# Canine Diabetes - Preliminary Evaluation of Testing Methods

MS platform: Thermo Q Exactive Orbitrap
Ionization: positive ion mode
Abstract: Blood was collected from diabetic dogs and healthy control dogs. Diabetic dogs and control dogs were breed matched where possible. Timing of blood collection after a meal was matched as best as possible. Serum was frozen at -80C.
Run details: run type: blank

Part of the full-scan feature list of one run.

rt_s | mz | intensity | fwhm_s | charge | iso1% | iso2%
582 | 167.575 | 7.9e4 | 15 | - | - | -
583 | 91.504 | 1.5e5 | 3 | - | - | -
583 | 82.518 | 9.2e4 | 18 | - | - | -
583 | 89.008 | 8.9e4 | 1 | - | - | -
583 | 73.532 | 1.4e5 | 1 | - | - | -
584 | 102.006 | 3.4e5 | 16 | - | - | -
584 | 73.532 | 1.4e5 | 2 | - | - | -
584 | 79.018 | 2.6e5 | 3 | - | - | -
584 | 102.142 | 7.8e4 | 2 | - | - | -
585 | 90.507 | 3.2e5 | 2 | - | - | -
585 | 83.517 | 2.1e5 | 2 | - | - | -
585 | 141.127 | 1.7e5 | 5 | 1 | 9 | -
585 | 79.018 | 2.2e5 | 2 | - | - | -
585 | 91.504 | 1.4e5 | 2 | - | - | -
585 | 166.052 | 6.2e4 | 2 | - | - | -
586 | 211.096 | 1.2e5 | 2 | - | - | -
586 | 149.059 | 1.4e5 | 2 | - | - | -
586 | 101.925 | 6.0e4 | 3 | - | - | -
586 | 90.507 | 3.5e5 | 1 | - | - | -
586 | 95.044 | 2.7e5 | 5 | - | - | -
587 | 102.141 | 7.4e4 | 3 | - | - | -
587 | 79.018 | 2.6e5 | 1 | - | - | -
587 | 83.517 | 2.3e5 | 3 | - | - | -
587 | 90.507 | 2.8e5 | 1 | - | - | -
588 | 95.044 | 2.6e5 | 1 | - | - | -
588 | 79.018 | 2.2e5 | 1 | - | - | -
588 | 91.504 | 1.3e5 | 1 | - | - | -
588 | 197.117 | 6.6e4 | 4 | - | - | -
588 | 90.507 | 3.0e5 | 1 | - | - | -
589 | 79.018 | 2.0e5 | 1 | - | - | -
589 | 88.509 | 1.1e5 | 2 | - | - | -
589 | 90.008 | 9.7e4 | 2 | - | - | -
589 | 215.127 | 7.0e4 | 3 | - | - | -
589 | 82.537 | 3.8e5 | 7 | - | - | -
589 | 95.044 | 2.5e5 | 3 | - | - | -
589 | 90.507 | 3.3e5 | 2 | - | - | -
589 | 77.998 | 1.3e5 | 1 | - | - | -
589 | 90.550 | 7.8e4 | 9 | - | - | -
589 | 173.117 | 9.2e4 | 4 | - | - | -
590 | 90.008 | 1.0e5 | 4 | - | - | -
590 | 109.101 | 8.9e4 | 5 | - | - | -
590 | 117.028 | 7.0e4 | 41 | - | - | -
591 | 91.504 | 1.3e5 | 3 | - | - | -
591 | 102.008 | 2.4e5 | 2 | - | - | -
591 | 73.532 | 1.5e5 | 5 | - | - | -
591 | 162.067 | 2.2e5 | 2 | 2 | 27 | -
591 | 79.018 | 2.4e5 | 4 | - | - | -
591 | 203.127 | 1.1e5 | 2 | - | - | -
592 | 90.507 | 3.3e5 | 2 | - | - | -
592 | 95.044 | 2.7e5 | 3 | - | - | -
592 | 153.127 | 7.3e4 | 3 | - | - | -
592 | 171.138 | 1.4e5 | 2 | - | - | -
592 | 102.141 | 8.1e4 | 2 | - | - | -
592 | 367.208 | 7.5e4 | 3 | - | - | -
593 | 101.926 | 6.8e4 | 3 | - | - | -
593 | 155.077 | 6.0e4 | 1 | - | - | -
593 | 77.999 | 1.5e5 | 9 | - | - | -
594 | 79.018 | 2.3e5 | 1 | - | - | -
594 | 90.009 | 9.3e4 | 5 | - | - | -
594 | 88.509 | 9.3e4 | 3 | - | - | -
594 | 90.507 | 3.5e5 | 3 | - | - | -
594 | 94.546 | 2.6e5 | 238 | - | - | -
594 | 83.517 | 2.4e5 | 2 | - | - | -
594 | 442.336 | 2.0e5 | 5 | 1 | 31 | -
595 | 91.504 | 1.4e5 | 1 | - | - | -
595 | 425.310 | 7.3e4 | 4 | - | - | -
595 | 447.292 | 9.3e4 | 5 | 1 | 27 | -
595 | 82.537 | 3.3e5 | 3 | - | - | -
595 | 95.044 | 2.9e5 | 10 | - | - | -
595 | 90.550 | 7.1e4 | 2 | - | - | -
596 | 212.603 | 6.9e4 | 2 | - | - | -
596 | 181.093 | 6.7e4 | 3 | - | - | -
596 | 205.158 | 1.3e5 | 3 | - | - | -
596 | 223.169 | 3.9e5 | 4 | 1 | 19 | -
596 | 327.215 | 2.6e5 | 2 | 1 | 25 | -
596 | 193.973 | 2.0e5 | 248 | - | - | -
596 | 263.161 | 1.5e5 | 4 | - | - | -
596 | 91.504 | 1.3e5 | 2 | - | - | -
596 | 367.208 | 7.6e4 | 3 | - | - | -
597 | 90.507 | 3.3e5 | 2 | - | - | -
597 | 73.532 | 1.4e5 | 2 | - | - | -
597 | 222.146 | 3.0e5 | 13 | 1 | 13 | -
597 | 110.050 | 6.0e4 | 28 | - | - | -
598 | 79.018 | 2.4e5 | 3 | - | - | -
598 | 152.016 | 7.9e4 | 6 | - | - | -
598 | 200.164 | 2.2e5 | 13 | - | - | -
598 | 90.550 | 8.3e4 | 6 | - | - | -
599 | 191.104 | 1.4e5 | 23 | - | - | -
599 | 90.507 | 3.7e5 | 3 | - | - | -
599 | 102.007 | 3.3e5 | 5 | - | - | -
600 | 89.008 | 1.2e5 | 4 | - | - | -
600 | 158.190 | 8.0e4 | 3 | - | - | -
600 | 79.018 | 2.2e5 | 2 | - | - | -
600 | 73.532 | 1.5e5 | 4 | - | - | -
600 | 83.517 | 2.3e5 | 5 | - | - | -
601 | 151.111 | 1.4e5 | 28 | - | - | -
601 | 212.164 | 8.6e4 | 2 | - | - | -
601 | 230.174 | 1.5e5 | 2 | - | - | -
601 | 101.925 | 7.9e4 | 4 | - | - | -
601 | 237.146 | 6.4e4 | 8 | - | - | -
602 | 169.122 | 1.5e5 | 27 | - | - | -
602 | 197.153 | 7.9e4 | 7 | - | - | -
602 | 377.185 | 1.8e5 | 2 | 1 | 27 | -
602 | 157.122 | 1.1e5 | 7 | - | - | -
602 | 123.550 | 6.4e4 | 2 | - | - | -
602 | 82.537 | 3.5e5 | 2 | - | - | -
602 | 216.195 | 1.3e5 | 2 | - | - | -
602 | 89.008 | 1.0e5 | 2 | - | - | -
602 | 154.070 | 6.2e4 | 3 | - | - | -
602 | 238.177 | 1.2e5 | 2 | - | - | -
603 | 79.018 | 2.2e5 | 3 | - | - | -
603 | 145.064 | 6.4e4 | 3 | - | - | -
603 | 263.161 | 2.9e5 | 3 | 1 | 14 | -
603 | 223.169 | 2.7e5 | 3 | 1 | 18 | -
603 | 349.257 | 1.7e5 | 2 | 1 | 20 | -
603 | 88.509 | 1.0e5 | 3 | - | - | -
603 | 331.247 | 6.4e4 | 2 | - | - | -
603 | 77.999 | 1.4e5 | 6 | - | - | -
603 | 214.619 | 1.4e5 | 2 | - | - | -
603 | 89.008 | 1.2e5 | 2 | - | - | -
604 | 82.537 | 3.7e5 | 1 | - | - | -
604 | 79.018 | 2.1e5 | 5 | - | - | -
604 | 88.509 | 8.1e4 | 2 | - | - | -
605 | 237.109 | 7.3e4 | 3 | - | - | -
605 | 82.537 | 3.4e5 | 2 | - | - | -
605 | 73.532 | 1.5e5 | 5 | - | - | -
606 | 102.007 | 3.2e5 | 6 | - | - | -
606 | 82.537 | 3.3e5 | 2 | - | - | -
606 | 73.532 | 1.4e5 | 1 | - | - | -
606 | 95.044 | 2.7e5 | 3 | - | - | -
606 | 91.504 | 1.8e5 | 10 | - | - | -
607 | 77.999 | 1.4e5 | 3 | - | - | -
607 | 225.111 | 1.0e5 | 2 | - | - | -
607 | 130.533 | 6.5e4 | 12 | - | - | -
608 | 81.539 | 6.0e4 | 51 | - | - | -
608 | 82.537 | 3.6e5 | 1 | - | - | -
608 | 83.517 | 2.2e5 | 4 | - | - | -
608 | 112.028 | 7.9e4 | 7 | - | - | -
608 | 73.532 | 1.5e5 | 3 | - | - | -
608 | 88.509 | 1.0e5 | 8 | - | - | -
608 | 77.998 | 1.4e5 | 3 | - | - | -
608 | 89.008 | 1.2e5 | 4 | - | - | -
608 | 82.019 | 1.2e5 | 1 | - | - | -
609 | 83.517 | 2.2e5 | 3 | - | - | -
609 | 183.138 | 9.6e4 | 9 | - | - | -
609 | 79.018 | 2.2e5 | 2 | - | - | -
609 | 102.141 | 9.1e4 | 3 | - | - | -
609 | 82.537 | 3.2e5 | 1 | - | - | -
609 | 95.044 | 2.7e5 | 2 | - | - | -
609 | 143.106 | 1.6e5 | 14 | - | - | -
610 | 191.164 | 3.5e5 | 2 | 1 | 11 | -
610 | 82.537 | 3.3e5 | 3 | - | - | -
611 | 73.532 | 1.4e5 | 1 | - | - | -
611 | 109.042 | 2.5e5 | 87 | - | - | -
611 | 82.537 | 3.4e5 | 2 | - | - | -
611 | 99.014 | 2.4e5 | 10 | - | - | -
611 | 91.504 | 1.9e5 | 5 | - | - | -
611 | 89.008 | 1.5e5 | 1 | - | - | -
611 | 77.999 | 1.4e5 | 10 | - | - | -
611 | 101.925 | 9.0e4 | 2 | - | - | -
611 | 82.518 | 8.1e4 | 12 | - | - | -
611 | 102.142 | 9.2e4 | 2 | - | - | -
612 | 101.927 | 7.6e4 | 3 | - | - | -
612 | 73.532 | 1.5e5 | 2 | - | - | -
612 | 79.018 | 2.2e5 | 3 | - | - | -
613 | 83.517 | 2.5e5 | 2 | - | - | -
613 | 95.044 | 2.8e5 | 4 | - | - | -
613 | 82.537 | 3.3e5 | 3 | - | - | -
613 | 73.532 | 1.4e5 | 1 | - | - | -
614 | 83.517 | 2.1e5 | 1 | - | - | -
614 | 349.257 | 1.8e5 | 2 | 1 | 23 | -
614 | 89.008 | 1.5e5 | 9 | - | - | -
614 | 214.619 | 1.1e5 | 2 | 2 | 23 | -
614 | 73.532 | 1.5e5 | 3 | - | - | -
614 | 95.044 | 2.8e5 | 6 | - | - | -
614 | 79.018 | 2.1e5 | 1 | - | - | -
615 | 82.518 | 8.9e4 | 6 | - | - | -
615 | 129.091 | 8.8e4 | 8 | - | - | -
615 | 79.018 | 2.0e5 | 1 | - | - | -
616 | 112.028 | 9.3e4 | 4 | - | - | -
616 | 88.509 | 1.2e5 | 3 | - | - | -
617 | 79.018 | 2.2e5 | 2 | - | - | -
617 | 83.517 | 2.2e5 | 4 | - | - | -
617 | 102.007 | 3.3e5 | 11 | - | - | -
618 | 92.522 | 3.6e5 | 4 | - | - | -
618 | 88.509 | 9.9e4 | 6 | - | - | -
619 | 73.532 | 1.5e5 | 5 | - | - | -
619 | 83.517 | 2.1e5 | 2 | - | - | -
620 | 79.018 | 2.1e5 | 4 | - | - | -
620 | 505.334 | 6.5e4 | 5 | - | - | -
620 | 99.014 | 2.4e5 | 20 | - | - | -
620 | 500.378 | 2.3e5 | 5 | 1 | 30 | -
620 | 90.008 | 8.9e4 | 3 | - | - | -
620 | 483.352 | 6.9e4 | 5 | - | - | -
620 | 234.146 | 6.6e4 | 2 | - | - | -
620 | 101.928 | 6.2e4 | 1 | - | - | -
620 | 237.146 | 6.1e4 | 5 | - | - | -
620 | 227.127 | 1.0e5 | 2 | - | - | -
621 | 171.138 | 1.1e5 | 5 | - | - | -
621 | 618.441 | 8.5e4 | 7 | - | - | -
